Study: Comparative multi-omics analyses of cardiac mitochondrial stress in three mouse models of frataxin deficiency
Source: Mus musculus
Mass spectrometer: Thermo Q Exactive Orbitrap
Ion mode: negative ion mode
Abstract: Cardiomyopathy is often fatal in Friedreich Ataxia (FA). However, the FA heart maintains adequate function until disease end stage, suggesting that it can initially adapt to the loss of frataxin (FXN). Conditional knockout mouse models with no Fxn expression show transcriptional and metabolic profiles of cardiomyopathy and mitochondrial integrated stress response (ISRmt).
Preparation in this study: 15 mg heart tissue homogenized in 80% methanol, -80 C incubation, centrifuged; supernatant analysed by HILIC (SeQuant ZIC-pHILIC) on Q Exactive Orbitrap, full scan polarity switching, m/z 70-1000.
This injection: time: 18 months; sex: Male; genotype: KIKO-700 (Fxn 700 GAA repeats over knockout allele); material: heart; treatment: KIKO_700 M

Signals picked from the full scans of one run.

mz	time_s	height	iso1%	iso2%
130.042	760	6.7e4	-	-
534.803	760	5.8e4	-	-
420.021	760	4.8e4	-	-
177.019	760	4.4e4	-	-
96.975	760	4.2e4	-	-
415.845	760	3.7e4	-	-
804.788	760	3.6e4	-	-
113.061	760	3.5e4	-	-
185.082	760	3.4e4	-	-
436.827	760	3.2e4	-	-
190.966	760	3.1e4	-	-
791.319	760	3.0e4	-	-
176.998	760	2.8e4	-	-
652.755	760	2.7e4	-	-
414.886	760	2.5e4	-	-
978.759	760	2.3e4	-	-
176.944	761	6.0e4	-	-
392.904	761	4.7e4	-	-
117.038	761	4.4e4	-	-
404.053	761	2.6e4	-	-
234.098	761	2.5e4	-	-
238.981	761	2.5e4	-	-
338.988	761	2.3e4	-	-
316.909	761	2.3e4	-	-
112.040	762	1.2e5	-	-
293.928	762	4.3e4	-	-
526.824	762	4.1e4	-	-
296.895	762	2.5e4	-	-
160.061	762	2.0e4	-	-
176.046	762	1.8e4	-	-
358.003	764	4.2e4	-	-
359.015	764	2.7e4	-	-
128.010	764	2.6e4	-	-
261.027	764	2.6e4	-	-
125.047	764	2.1e4	-	-
130.060	764	1.7e4	-	-
608.836	765	8.8e4	-	-
154.014	765	7.3e4	-	-
261.038	765	4.4e4	-	-
624.800	765	3.9e4	-	-
